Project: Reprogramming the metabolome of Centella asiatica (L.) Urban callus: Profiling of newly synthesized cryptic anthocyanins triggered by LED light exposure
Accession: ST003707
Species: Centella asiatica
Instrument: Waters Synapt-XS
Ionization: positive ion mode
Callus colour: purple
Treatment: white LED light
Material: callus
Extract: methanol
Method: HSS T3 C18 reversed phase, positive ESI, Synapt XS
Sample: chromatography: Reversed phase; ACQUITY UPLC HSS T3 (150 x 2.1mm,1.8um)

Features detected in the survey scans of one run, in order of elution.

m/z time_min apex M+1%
505.214 9.18 5.8e2 -
354.311 9.19 2.8e2 -
412.215 9.19 1.8e2 -
290.111 9.20 2.0e2 -
415.187 9.20 1.8e2 -
231.068 9.20 2.2e2 -
415.196 9.20 2.1e2 -
187.140 9.21 2.4e2 -
476.347 9.21 5.3e2 -
481.308 9.21 2.2e2 -
533.232 9.22 5.2e2 37
472.182 9.22 2.0e2 -
477.148 9.22 1.8e2 -
528.270 9.22 1.8e2 -
158.974 9.23 1.9e2 -
462.174 9.23 2.0e2 -
459.222 9.24 4.4e2 27
437.241 9.24 3.0e2 -
295.124 9.24 1.9e2 -
229.163 9.25 1.8e2 -
465.195 9.26 2.0e2 37
343.181 9.27 2.3e2 -
194.136 9.27 2.7e2 -
445.208 9.27 2.4e2 -
413.258 9.27 1.9e2 -
231.071 9.28 2.8e2 -
247.188 9.28 4.6e2 -
395.227 9.28 2.4e2 -
531.203 9.28 2.0e2 -
412.255 9.29 5.0e2 -
326.200 9.29 2.5e2 -
174.144 9.30 2.0e2 -
437.147 9.31 3.2e2 -
466.201 9.31 2.5e2 -
485.131 9.31 2.1e2 -
286.180 9.32 5.4e2 -
475.216 9.32 2.6e2 -
489.278 9.32 1.8e2 -
445.202 9.33 2.7e2 -
325.138 9.33 2.7e2 -
343.148 9.33 1.9e2 -
445.223 9.33 2.0e2 -
566.240 9.33 2.0e2 -
187.142 9.34 5.6e2 -
289.175 9.35 3.2e2 -
289.184 9.35 3.2e2 -
457.202 9.35 2.3e2 -
517.183 9.36 1.8e2 -
415.194 9.36 4.5e2 25
280.121 9.37 2.4e2 -
393.211 9.37 2.0e2 -
441.131 9.38 2.4e2 -
457.212 9.38 1.9e2 -
245.158 9.38 4.0e2 -
493.236 9.38 3.7e2 -
695.333 9.38 3.3e2 31
433.211 9.38 2.3e2 -
393.217 9.38 1.8e2 -
400.190 9.39 3.1e2 -
395.226 9.39 3.0e2 36
511.251 9.39 2.3e2 -
412.255 9.39 1.8e2 -
417.210 9.39 5.4e2 -
354.317 9.39 3.0e2 -
280.125 9.40 2.6e2 -
433.206 9.40 2.2e2 -
249.082 9.40 2.0e2 -
194.134 9.40 2.3e2 -
357.132 9.40 3.0e2 -
158.975 9.42 2.6e2 -
505.218 9.43 3.2e2 -
417.217 9.43 2.7e2 -
395.219 9.43 2.5e2 -
351.199 9.43 3.4e2 -
355.214 9.43 2.4e2 -
194.140 9.43 1.8e2 -
475.218 9.43 2.1e2 -
417.209 9.44 2.5e2 41
520.382 9.44 3.4e2 34
525.336 9.44 2.9e2 -
520.376 9.45 3.4e2 35
171.164 9.46 3.8e2 -
191.011 9.46 2.0e2 -
289.180 9.46 2.0e2 -
165.107 9.46 2.4e2 -
280.126 9.46 3.2e2 -
503.262 9.46 3.1e2 22
247.189 9.47 4.4e2 -
503.254 9.47 2.2e2 30
199.199 9.47 2.2e2 -
171.161 9.50 3.7e2 -
247.185 9.50 4.5e2 -
200.006 9.50 3.3e2 -
500.168 9.50 4.0e2 27
181.102 9.50 3.4e2 -
417.171 9.50 2.5e2 -
224.148 9.51 3.9e2 -
454.271 9.51 2.9e2 -
191.009 9.51 1.9e2 -
736.218 9.51 2.3e2 58
280.122 9.52 3.4e2 -
460.225 9.52 4.4e2 34
603.194 9.53 1.9e2 -
354.314 9.53 2.6e2 -
402.176 9.53 2.6e2 -
194.139 9.54 2.8e2 -
187.145 9.54 2.6e2 -
736.210 9.54 2.4e2 -
416.202 9.54 1.9e2 -
415.194 9.54 3.4e2 -
460.196 9.54 1.9e2 -
454.227 9.54 3.0e2 -
423.131 9.54 2.1e2 -
199.196 9.54 1.8e2 -
407.130 9.55 2.2e2 -
301.154 9.55 4.6e2 -
400.193 9.55 2.9e2 -
519.189 9.55 2.8e2 -
567.249 9.55 2.7e2 -
695.336 9.56 5.6e2 24
389.211 9.56 4.7e2 22
692.327 9.56 3.0e2 -
465.179 9.56 3.0e2 -
585.253 9.56 2.9e2 -
431.130 9.56 2.4e2 -
356.153 9.56 4.0e2 -
357.117 9.56 3.5e2 -
692.338 9.56 3.2e2 -
339.108 9.56 3.1e2 -
398.240 9.56 2.8e2 -
443.118 9.56 2.3e2 -
516.246 9.56 2.2e2 51
407.226 9.56 4.4e2 27
524.242 9.56 3.6e2 -
339.116 9.56 3.1e2 -
692.312 9.56 3.0e2 -
389.218 9.56 2.8e2 -
213.057 9.56 2.7e2 -
516.256 9.56 2.0e2 43
401.194 9.56 1.9e2 -
229.097 9.57 5.6e2 -
320.169 9.57 2.8e2 -
249.612 9.57 2.7e2 -
533.231 9.57 2.4e2 -
407.220 9.57 4.1e2 -
445.202 9.57 2.2e2 -
376.148 9.57 2.0e2 -
398.232 9.58 2.2e2 -
445.176 9.58 2.5e2 -
415.189 9.58 2.3e2 -
519.198 9.59 3.1e2 29
467.162 9.59 3.0e2 -
197.099 9.59 2.5e2 -
194.135 9.59 2.3e2 -
462.200 9.59 2.7e2 -
409.143 9.59 2.0e2 -
556.161 9.59 3.4e2 -
163.090 9.60 3.3e2 -
447.218 9.60 2.1e2 39
571.141 9.60 2.4e2 -
447.233 9.60 2.1e2 -
556.174 9.61 4.3e2 -
174.144 9.61 2.0e2 -
355.212 9.61 2.0e2 -
360.172 9.61 1.9e2 -
282.121 9.61 1.8e2 -
354.321 9.62 2.9e2 -
431.156 9.62 1.9e2 -
437.244 9.62 4.1e2 25
200.006 9.63 2.9e2 -
502.267 9.63 2.1e2 -
369.128 9.64 3.0e2 -
481.295 9.64 1.8e2 41
415.196 9.64 3.7e2 -
354.314 9.65 3.6e2 -
171.164 9.65 3.3e2 -
569.367 9.65 2.1e2 -
158.108 9.65 1.8e2 -
564.406 9.65 2.6e2 25
490.240 9.66 2.2e2 -
222.134 9.66 1.8e2 -
430.177 9.67 4.0e2 43
467.135 9.67 3.6e2 34
490.236 9.67 2.4e2 -
453.164 9.68 2.4e2 -
290.113 9.68 3.9e2 -
427.191 9.68 2.7e2 -
249.083 9.69 3.7e2 -
479.148 9.69 2.2e2 -
229.098 9.69 3.1e2 -
375.135 9.69 2.8e2 -
459.218 9.69 2.8e2 -
661.269 9.69 2.3e2 -
541.316 9.70 2.6e2 37
939.370 9.71 2.8e2 -
617.330 9.71 2.6e2 -
339.118 9.71 1.8e2 -
217.127 9.71 4.3e2 -
501.183 9.71 2.0e2 -
497.144 9.72 3.9e2 -
